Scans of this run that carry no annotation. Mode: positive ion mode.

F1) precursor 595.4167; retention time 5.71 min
mz = [169.136, 183.151, 197.129, 201.160, 211.146, 310.211, 311.217, 324.226, 395.265, 409.277];
intensity = [31, 29, 80, 31, 69, 100, 21, 55, 24, 14];

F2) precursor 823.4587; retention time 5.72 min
mz = [257.113, 271.129, 284.162, 342.206, 369.210, 370.197, 371.199, 384.213, 455.247, 456.250];
intensity = [54, 77, 11, 11, 19, 100, 19, 11, 49, 9];

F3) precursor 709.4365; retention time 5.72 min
mz = [184.075, 201.161, 257.113, 271.129, 284.161, 369.212, 370.197, 395.264, 409.281, 455.249];
intensity = [39, 26, 68, 51, 28, 61, 100, 29, 40, 71];

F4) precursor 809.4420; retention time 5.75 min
mz = [128.075, 257.114, 258.116, 284.161, 328.187, 356.181, 357.184, 369.212, 441.233, 442.237];
intensity = [6, 92, 13, 14, 15, 100, 18, 17, 54, 13];

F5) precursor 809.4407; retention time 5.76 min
mz = [128.075, 257.114, 258.115, 284.160, 328.186, 356.181, 357.183, 369.211, 441.234, 442.238];
intensity = [7, 100, 12, 13, 15, 99, 18, 15, 56, 13];

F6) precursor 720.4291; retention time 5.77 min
mz = [184.075, 201.162, 257.114, 356.182, 369.213, 370.197, 441.236, 455.250, 617.402, 631.417];
intensity = [18, 49, 100, 63, 26, 63, 48, 58, 35, 33];

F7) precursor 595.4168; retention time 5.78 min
mz = [169.136, 183.151, 197.130, 198.132, 201.162, 211.145, 310.212, 311.215, 324.227, 395.266];
intensity = [30, 14, 99, 9, 20, 31, 100, 16, 18, 33];

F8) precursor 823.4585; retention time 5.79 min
mz = [256.130, 257.113, 258.117, 284.159, 342.205, 369.212, 370.195, 371.200, 454.267, 455.249];
intensity = [32, 100, 12, 12, 13, 47, 88, 19, 22, 51];

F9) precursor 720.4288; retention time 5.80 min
mz = [184.074, 201.161, 256.130, 257.114, 271.128, 355.198, 369.211, 370.203, 409.280, 455.252];
intensity = [51, 46, 86, 100, 50, 41, 82, 68, 45, 44];

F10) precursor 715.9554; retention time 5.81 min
mz = [256.130, 271.128, 284.160, 324.227, 355.195, 369.212, 370.213, 409.279, 440.249, 454.264];
intensity = [84, 13, 19, 32, 31, 100, 20, 45, 23, 41];

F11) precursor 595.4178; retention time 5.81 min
mz = [183.152, 197.130, 201.160, 211.145, 310.213, 324.228, 395.264, 409.281, 593.352, 593.851];
intensity = [48, 14, 19, 100, 52, 67, 18, 29, 19, 16];

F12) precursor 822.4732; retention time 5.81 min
mz = [128.074, 256.129, 257.114, 284.162, 341.215, 369.212, 370.200, 371.202, 454.264, 455.251];
intensity = [12, 100, 45, 11, 9, 87, 34, 9, 44, 23];

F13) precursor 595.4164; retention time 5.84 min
mz = [169.136, 197.130, 201.161, 211.146, 310.212, 311.217, 324.226, 395.265, 593.348, 593.853];
intensity = [20, 75, 31, 27, 100, 20, 24, 30, 30, 23];

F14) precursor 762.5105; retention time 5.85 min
mz = [184.074, 447.293, 617.402, 744.501, 762.512];
intensity = [1, 1, 1, 1, 100];

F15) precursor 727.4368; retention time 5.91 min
mz = [201.161, 215.177, 257.114, 356.181, 369.212, 370.197, 441.234, 455.249, 631.416, 645.433];
intensity = [38, 27, 89, 56, 32, 100, 52, 88, 55, 30];

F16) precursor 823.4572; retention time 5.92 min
mz = [128.074, 257.113, 258.116, 284.160, 342.202, 369.212, 370.196, 371.200, 455.249, 456.252];
intensity = [7, 97, 12, 15, 19, 21, 100, 22, 65, 15];

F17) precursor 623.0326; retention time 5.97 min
mz = [211.145, 324.228, 393.970, 409.281, 455.988, 475.995, 477.989, 540.006, 558.017, 623.033];
intensity = [32, 40, 21, 15, 16, 23, 38, 92, 35, 100];

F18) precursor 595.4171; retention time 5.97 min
mz = [169.137, 183.152, 197.129, 201.160, 211.147, 270.146, 310.212, 311.213, 324.227, 395.261];
intensity = [22, 25, 92, 38, 51, 19, 100, 21, 41, 31];

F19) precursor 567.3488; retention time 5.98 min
mz = [101.077, 142.091, 214.158, 242.150, 256.127, 270.144, 271.146, 355.235, 383.233, 384.236];
intensity = [18, 29, 14, 17, 13, 100, 14, 11, 20, 12];

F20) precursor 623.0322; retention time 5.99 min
mz = [211.145, 324.228, 393.970, 413.976, 455.987, 475.993, 477.989, 540.005, 558.016, 623.032];
intensity = [24, 28, 24, 16, 20, 23, 42, 100, 31, 95];

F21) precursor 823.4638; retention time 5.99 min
mz = [256.130, 257.114, 271.129, 342.202, 369.211, 370.198, 371.200, 454.265, 455.253, 456.254];
intensity = [100, 82, 16, 15, 81, 65, 17, 42, 38, 11];

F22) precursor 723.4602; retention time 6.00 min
mz = [256.130, 271.131, 324.229, 369.213, 370.200, 384.215, 409.281, 454.268, 455.253, 469.266];
intensity = [57, 56, 37, 100, 57, 34, 67, 41, 44, 29];

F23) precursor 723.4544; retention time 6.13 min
mz = [215.177, 257.113, 271.128, 284.160, 324.228, 369.213, 370.197, 371.201, 409.280, 455.249];
intensity = [26, 86, 23, 20, 38, 58, 100, 21, 54, 82];

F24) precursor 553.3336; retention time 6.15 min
mz = [102.061, 128.075, 215.140, 257.113, 258.116, 270.144, 342.201, 369.213, 370.196, 371.198];
intensity = [15, 22, 6, 100, 11, 17, 9, 5, 27, 6];

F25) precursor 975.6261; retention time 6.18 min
mz = [270.145, 271.147, 351.184, 383.228, 384.230, 409.279, 482.296, 483.300, 567.348, 568.352];
intensity = [68, 11, 11, 81, 16, 12, 100, 28, 69, 21];

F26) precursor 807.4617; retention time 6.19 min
mz = [128.074, 257.114, 258.117, 268.166, 342.202, 353.217, 370.197, 371.200, 455.249, 456.252];
intensity = [9, 100, 12, 19, 16, 15, 85, 16, 54, 14];

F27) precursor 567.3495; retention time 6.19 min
mz = [101.076, 114.096, 142.090, 214.156, 242.151, 256.128, 270.145, 271.148, 383.228, 384.232];
intensity = [14, 7, 20, 10, 9, 5, 100, 15, 19, 4];

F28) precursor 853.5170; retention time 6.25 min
mz = [296.196, 355.197, 381.248, 440.250, 612.407, 613.410, 653.362, 654.363, 724.398, 809.452];
intensity = [19, 38, 33, 68, 100, 34, 52, 19, 22, 35];

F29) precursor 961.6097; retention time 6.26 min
mz = [256.129, 257.132, 324.227, 369.212, 370.216, 409.278, 468.281, 469.283, 553.334, 554.335];
intensity = [60, 9, 8, 81, 16, 8, 100, 27, 64, 20];

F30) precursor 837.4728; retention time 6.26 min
mz = [142.089, 271.129, 272.132, 284.161, 356.216, 369.211, 384.211, 385.214, 469.263, 470.267];
intensity = [13, 100, 11, 14, 10, 15, 89, 14, 47, 11];

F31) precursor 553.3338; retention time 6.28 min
mz = [101.076, 128.075, 214.157, 228.137, 256.129, 257.133, 341.217, 369.214, 370.212, 468.280];
intensity = [12, 10, 5, 4, 100, 16, 7, 23, 5, 4];

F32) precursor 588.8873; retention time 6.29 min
mz = [183.151, 201.161, 211.145, 215.176, 256.130, 271.129, 324.228, 369.212, 384.213, 409.281];
intensity = [28, 33, 73, 34, 54, 58, 100, 39, 44, 58];

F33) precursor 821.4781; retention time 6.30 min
mz = [142.090, 268.166, 271.129, 272.131, 353.218, 356.218, 384.212, 385.215, 469.265, 470.268];
intensity = [9, 15, 100, 13, 15, 10, 80, 15, 48, 13];

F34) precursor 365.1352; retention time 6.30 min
mz = [105.036, 133.072, 133.106, 163.083, 184.072, 189.004, 243.103, 251.104, 346.226, 365.135];
intensity = [15, 6, 5, 5, 9, 5, 8, 5, 5, 100];

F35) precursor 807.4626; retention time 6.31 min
mz = [142.089, 257.113, 268.167, 271.129, 272.132, 353.218, 370.196, 371.199, 455.250, 456.253];
intensity = [10, 12, 23, 78, 10, 18, 100, 18, 47, 12];

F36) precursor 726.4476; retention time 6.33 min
mz = [201.161, 257.114, 271.129, 370.196, 384.212, 455.249, 469.265, 470.268, 631.414, 632.417];
intensity = [30, 32, 100, 43, 89, 38, 86, 24, 70, 25];

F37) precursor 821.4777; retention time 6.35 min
mz = [142.090, 257.114, 268.166, 270.146, 271.130, 353.218, 383.228, 384.214, 468.281, 469.267];
intensity = [15, 10, 18, 100, 57, 13, 74, 49, 46, 33];

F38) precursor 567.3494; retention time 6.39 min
mz = [101.076, 114.096, 142.089, 214.155, 242.151, 256.130, 270.145, 271.146, 383.228, 384.230];
intensity = [14, 7, 15, 12, 8, 15, 100, 12, 21, 6];

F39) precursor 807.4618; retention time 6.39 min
mz = [128.074, 257.114, 258.118, 268.166, 342.200, 353.219, 370.197, 371.198, 455.249, 456.253];
intensity = [10, 100, 13, 16, 15, 13, 93, 14, 46, 10];

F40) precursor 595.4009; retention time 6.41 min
mz = [183.151, 211.145, 215.176, 256.130, 270.145, 324.227, 369.212, 383.229, 409.279, 482.296];
intensity = [29, 69, 77, 70, 63, 100, 57, 38, 57, 44];

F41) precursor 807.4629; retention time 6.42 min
mz = [169.100, 257.113, 258.117, 268.166, 342.200, 353.218, 370.197, 371.200, 455.250, 456.251];
intensity = [8, 100, 19, 17, 17, 13, 80, 15, 43, 13];

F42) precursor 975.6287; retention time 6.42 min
mz = [256.130, 270.145, 324.226, 369.213, 383.228, 409.278, 482.296, 483.298, 567.349, 568.349];
intensity = [45, 29, 13, 57, 31, 17, 100, 30, 74, 16];

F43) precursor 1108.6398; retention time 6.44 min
mz = [355.197, 440.249, 441.251, 568.308, 667.377, 668.381, 738.414, 739.418, 823.468, 824.471];
intensity = [35, 90, 23, 20, 100, 33, 44, 18, 47, 21];

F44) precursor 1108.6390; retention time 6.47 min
mz = [355.197, 440.250, 441.252, 454.266, 568.308, 667.378, 668.379, 738.414, 823.469, 824.472];
intensity = [37, 90, 21, 24, 19, 100, 35, 44, 43, 19];

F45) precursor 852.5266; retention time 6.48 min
mz = [296.197, 355.197, 381.248, 440.249, 612.410, 626.423, 627.428, 653.361, 724.399, 809.455];
intensity = [31, 47, 40, 75, 26, 100, 36, 49, 22, 27];

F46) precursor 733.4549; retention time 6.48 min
mz = [215.176, 271.129, 353.217, 356.217, 384.211, 385.214, 469.265, 470.268, 645.430, 646.434];
intensity = [33, 84, 17, 12, 99, 20, 100, 27, 79, 29];

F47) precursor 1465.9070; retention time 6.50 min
mz = [469.266, 741.430, 742.444, 1465.910];
intensity = [1, 1, 1, 100];

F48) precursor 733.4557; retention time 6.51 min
mz = [215.177, 271.130, 353.219, 356.219, 384.212, 385.217, 469.266, 470.269, 645.433, 646.433];
intensity = [40, 90, 17, 16, 100, 21, 86, 21, 65, 27];

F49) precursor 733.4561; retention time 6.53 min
mz = [215.177, 257.113, 271.129, 370.196, 384.213, 385.218, 469.264, 470.270, 645.429, 646.432];
intensity = [43, 20, 100, 20, 92, 25, 81, 19, 63, 21];

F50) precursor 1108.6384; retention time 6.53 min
mz = [355.199, 440.250, 454.264, 455.270, 667.380, 668.378, 738.414, 739.417, 823.468, 824.476];
intensity = [52, 87, 95, 24, 100, 56, 57, 30, 53, 31];

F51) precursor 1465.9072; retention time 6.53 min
mz = [254.047, 272.184, 368.246, 469.263, 470.261, 471.284, 628.871, 837.473, 1399.084, 1465.906];
intensity = [5, 4, 5, 10, 6, 4, 4, 6, 5, 100];

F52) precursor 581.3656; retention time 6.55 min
mz = [101.077, 114.095, 142.090, 185.093, 214.156, 242.152, 256.128, 270.145, 271.147, 383.229];
intensity = [15, 9, 12, 5, 9, 10, 5, 100, 16, 20];

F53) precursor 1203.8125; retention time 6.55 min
mz = [270.145, 383.229, 409.281, 496.313, 497.314, 567.349, 581.366, 582.368, 583.373, 989.643];
intensity = [16, 17, 9, 37, 11, 5, 100, 36, 6, 7];

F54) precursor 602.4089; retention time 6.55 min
mz = [142.089, 183.151, 211.146, 215.177, 270.145, 324.228, 325.232, 383.229, 409.282, 496.311];
intensity = [15, 21, 54, 66, 100, 68, 14, 56, 40, 24];

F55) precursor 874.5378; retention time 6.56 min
mz = [256.129, 355.197, 381.250, 454.266, 455.269, 509.309, 626.424, 627.428, 681.394, 837.484];
intensity = [22, 39, 24, 100, 24, 18, 87, 35, 57, 19];

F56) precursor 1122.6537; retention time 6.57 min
mz = [355.197, 454.265, 455.267, 582.323, 681.391, 682.396, 752.432, 753.435, 837.483, 838.484];
intensity = [28, 100, 23, 17, 70, 27, 30, 12, 29, 15];

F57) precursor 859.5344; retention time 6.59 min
mz = [256.128, 296.196, 355.197, 381.248, 440.250, 454.265, 626.423, 627.427, 667.378, 668.382];
intensity = [24, 32, 48, 35, 78, 28, 100, 31, 60, 26];

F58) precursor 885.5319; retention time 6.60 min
mz = [184.075, 185.076, 256.127, 296.196, 355.199, 454.267, 455.267, 648.401, 649.409, 681.397];
intensity = [100, 20, 25, 36, 56, 91, 21, 65, 33, 50];

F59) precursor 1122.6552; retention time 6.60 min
mz = [355.199, 369.211, 454.265, 455.266, 582.324, 681.392, 682.392, 752.426, 837.486, 838.494];
intensity = [34, 16, 100, 19, 10, 59, 23, 24, 21, 13];

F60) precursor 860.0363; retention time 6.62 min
mz = [184.075, 256.129, 296.198, 355.196, 381.249, 440.251, 454.265, 626.424, 627.428, 667.379];
intensity = [69, 29, 37, 84, 42, 30, 94, 100, 29, 52];

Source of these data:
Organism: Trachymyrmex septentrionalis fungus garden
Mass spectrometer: maXis
Extract: dichloromethane:methanol 2:1
Material: fungus garden
Time: day 4
Treatment: Trichoderma sp. JKS1884
Dataset: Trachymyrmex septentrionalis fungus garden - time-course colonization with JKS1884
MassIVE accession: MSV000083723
